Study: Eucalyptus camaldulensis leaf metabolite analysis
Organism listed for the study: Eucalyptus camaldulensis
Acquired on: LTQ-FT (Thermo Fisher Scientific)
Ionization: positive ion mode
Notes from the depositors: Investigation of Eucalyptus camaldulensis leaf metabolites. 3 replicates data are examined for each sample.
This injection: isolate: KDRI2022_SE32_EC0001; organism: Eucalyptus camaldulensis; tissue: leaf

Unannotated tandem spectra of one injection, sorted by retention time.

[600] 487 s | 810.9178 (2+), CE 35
308.2165; 3.4
439.2165; 3.7
666.0844; 23.1
679.8517; 53.5
680.5344; 40.3
722.6549; 23.0
727.6725; 8.2
728.3952; 3.9
736.3857; 100.0
736.9995; 74.4
788.1122; 28.0
788.9734; 3.1
792.7972; 3.8
793.5483; 12.1
801.6541; 5.4
994.4375; 7.7
1065.5081; 12.0
1066.5010; 6.4
1164.5305; 30.0
1165.5582; 16.1
1221.5350; 11.9
1222.6165; 7.5

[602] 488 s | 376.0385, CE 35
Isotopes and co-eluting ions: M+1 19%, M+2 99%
307.9701; 100.0

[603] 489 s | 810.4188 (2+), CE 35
666.0754; 15.5
680.0680; 55.3
680.9988; 4.4
722.6071; 12.6
728.1756; 4.7
736.5550; 100.0
737.3987; 9.9
787.8600; 10.8
788.6290; 10.8
793.1937; 7.2
794.0938; 3.6
801.6023; 4.4
994.4362; 4.4
1065.4761; 7.2
1066.4943; 3.7
1164.5432; 18.9
1165.5367; 9.2
1221.5468; 7.7
1222.6091; 4.4

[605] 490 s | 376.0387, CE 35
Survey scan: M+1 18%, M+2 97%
307.9911; 100.0

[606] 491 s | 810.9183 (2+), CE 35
308.2251; 4.3
456.2177; 3.2
666.0527; 22.2
679.8611; 55.8
680.4913; 36.9
722.6409; 23.5
727.6796; 9.3
736.3625; 100.0
736.9904; 72.9
787.8556; 17.5
788.5294; 13.0
793.2462; 15.3
794.0997; 5.1
801.7043; 6.1
994.4756; 7.2
995.4794; 3.0
1065.4666; 12.7
1066.4425; 5.4
1164.5416; 30.9
1165.5378; 15.1
1221.5834; 10.9
1222.5725; 5.8

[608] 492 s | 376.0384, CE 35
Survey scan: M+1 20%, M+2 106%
307.9627; 100.0

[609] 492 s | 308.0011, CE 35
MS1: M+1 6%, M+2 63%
162.0491; 4.6
174.9582; 18.1
179.0486; 13.9
192.9725; 5.8
202.0535; 26.9
208.0885; 7.6
209.2023; 9.5
212.0367; 73.5
244.0412; 91.8
245.1263; 12.6
265.9391; 50.6
280.0095; 100.0

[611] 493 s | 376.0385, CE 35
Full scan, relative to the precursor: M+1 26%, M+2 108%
307.9943; 100.0

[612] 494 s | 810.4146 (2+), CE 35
666.0762; 13.9
679.8808; 32.4
680.5049; 23.8
722.3473; 8.8
723.0712; 6.7
727.7077; 5.1
736.5632; 100.0
737.4457; 8.1
788.1251; 18.9
793.2490; 7.3
801.7403; 3.6
994.5439; 4.0
1065.4727; 8.5
1066.4956; 3.5
1164.5620; 18.4
1165.5818; 8.4
1221.5479; 6.9
1222.6694; 5.7

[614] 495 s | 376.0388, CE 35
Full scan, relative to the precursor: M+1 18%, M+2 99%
307.9565; 100.0

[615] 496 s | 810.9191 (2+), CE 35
666.0534; 13.4
680.0405; 51.1
680.9672; 5.1
722.4589; 9.8
723.1558; 5.7
727.8812; 6.4
736.5998; 100.0
737.4734; 9.0
788.1846; 21.2
793.7028; 6.7
801.6229; 3.3
994.4297; 4.0
1065.5029; 7.7
1066.5461; 4.2
1164.5193; 17.5
1165.5186; 9.1
1221.5471; 8.4
1222.5420; 6.1

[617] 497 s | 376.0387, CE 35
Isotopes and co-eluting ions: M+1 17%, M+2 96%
307.9498; 100.0

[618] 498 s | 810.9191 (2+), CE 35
308.3152; 3.7
538.3291; 3.4
666.0499; 27.2
680.0327; 91.3
680.9166; 8.8
722.6578; 23.9
727.7365; 8.7
736.3751; 100.0
737.0123; 90.5
788.1625; 42.2
792.8087; 5.5
793.4402; 9.7
794.1691; 4.5
801.9572; 3.6
994.4266; 6.9
995.5016; 3.7
1065.4507; 10.9
1066.5110; 7.6
1164.4927; 27.5
1165.5510; 15.0
1221.5996; 12.7
1222.6285; 7.8

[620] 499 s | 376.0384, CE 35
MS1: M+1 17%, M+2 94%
307.9420; 100.0

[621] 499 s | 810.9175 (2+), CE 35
665.8528; 9.5
666.4959; 6.7
680.0489; 50.2
681.0033; 3.9
722.6019; 13.5
727.6281; 4.4
736.5941; 100.0
737.4588; 6.9
787.8384; 10.0
788.4802; 9.4
793.5828; 7.7
801.6291; 3.4
994.4395; 3.8
1065.4983; 6.4
1066.5039; 3.4
1164.5106; 16.8
1165.5347; 9.0
1221.5481; 6.4
1222.5740; 4.1

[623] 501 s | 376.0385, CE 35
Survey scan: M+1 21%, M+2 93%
307.9597; 100.0

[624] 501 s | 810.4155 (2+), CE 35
308.1808; 3.4
666.0349; 22.5
679.8139; 51.6
680.4516; 44.6
722.4189; 13.4
723.1089; 12.5
727.6276; 8.8
736.3806; 100.0
737.0035; 76.2
788.0949; 24.1
788.9775; 4.7
793.1866; 11.5
793.9764; 5.3
801.4391; 3.8
994.4186; 6.7
1065.4989; 11.0
1066.4966; 6.1
1164.5232; 31.2
1165.5210; 13.7
1166.5428; 3.3
1221.5437; 10.3
1222.6123; 6.8

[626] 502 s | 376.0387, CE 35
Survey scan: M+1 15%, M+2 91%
307.9546; 100.0

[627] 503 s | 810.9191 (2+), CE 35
666.1157; 11.9
679.8078; 30.5
680.4834; 26.2
722.3741; 7.4
723.0178; 7.5
727.6536; 4.1
736.5607; 100.0
737.4886; 8.5
788.1332; 19.0
792.8055; 3.3
793.5454; 8.0
994.4705; 5.1
1065.4797; 6.6
1066.4529; 3.9
1164.5261; 18.2
1165.5464; 10.5
1221.5333; 7.2
1222.6021; 3.7

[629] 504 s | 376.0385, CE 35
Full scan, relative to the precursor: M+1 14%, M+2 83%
307.9373; 100.0

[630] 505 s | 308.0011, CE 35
162.1120; 4.1
175.0362; 13.8
179.0150; 16.7
180.1223; 3.2
201.9726; 26.3
208.0873; 7.2
209.0921; 9.1
212.0022; 38.5
233.0724; 3.7
244.0797; 86.7
245.0411; 13.7
265.9929; 50.9
280.0877; 100.0

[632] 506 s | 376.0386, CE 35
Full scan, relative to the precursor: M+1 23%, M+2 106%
308.0359; 100.0

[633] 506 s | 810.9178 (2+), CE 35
666.0880; 15.4
680.0679; 55.0
681.0400; 3.9
722.5916; 14.7
727.6740; 3.7
736.5628; 100.0
737.4540; 8.1
787.9067; 10.3
788.5657; 9.1
793.2291; 8.6
801.7020; 3.3
994.4852; 4.1
1065.4713; 7.9
1066.5153; 4.0
1164.4652; 17.3
1165.5399; 10.1
1221.5192; 7.8
1222.5402; 4.2

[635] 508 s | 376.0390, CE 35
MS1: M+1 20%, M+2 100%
307.9742; 100.0

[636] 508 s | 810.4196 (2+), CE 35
666.1007; 12.3
680.0546; 50.7
680.9377; 6.1
722.4564; 7.3
723.1321; 7.4
727.6142; 5.3
736.5723; 100.0
737.4661; 8.4
788.1512; 17.3
793.5452; 7.0
994.3748; 3.1
1065.4419; 6.5
1066.4414; 3.3
1164.4565; 15.9
1165.5085; 8.8
1221.5400; 7.3
1222.5895; 4.5

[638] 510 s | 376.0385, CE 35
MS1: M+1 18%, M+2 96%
307.9456; 100.0

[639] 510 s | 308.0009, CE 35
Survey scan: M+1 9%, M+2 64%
162.0339; 4.8
174.9628; 12.4
179.0638; 17.5
202.0018; 28.1
208.0874; 8.5
209.1661; 9.5
212.0583; 23.5
233.1096; 3.1
237.9489; 3.2
244.0535; 85.8
245.0760; 12.1
265.9485; 49.8
280.0222; 100.0

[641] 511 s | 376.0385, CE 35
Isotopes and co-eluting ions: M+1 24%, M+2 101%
307.9674; 100.0

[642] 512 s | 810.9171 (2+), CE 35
666.1234; 14.5
679.8273; 28.7
680.5251; 20.7
722.6271; 12.6
727.6619; 4.3
736.6442; 100.0
788.1679; 13.9
793.0892; 6.4
793.9357; 3.0
801.7680; 3.6
994.4331; 4.0
1065.4795; 7.4
1066.4735; 3.7
1164.4993; 15.6
1165.5447; 8.6
1221.5319; 6.7
1222.5763; 5.0

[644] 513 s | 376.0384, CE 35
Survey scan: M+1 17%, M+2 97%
307.9642; 100.0
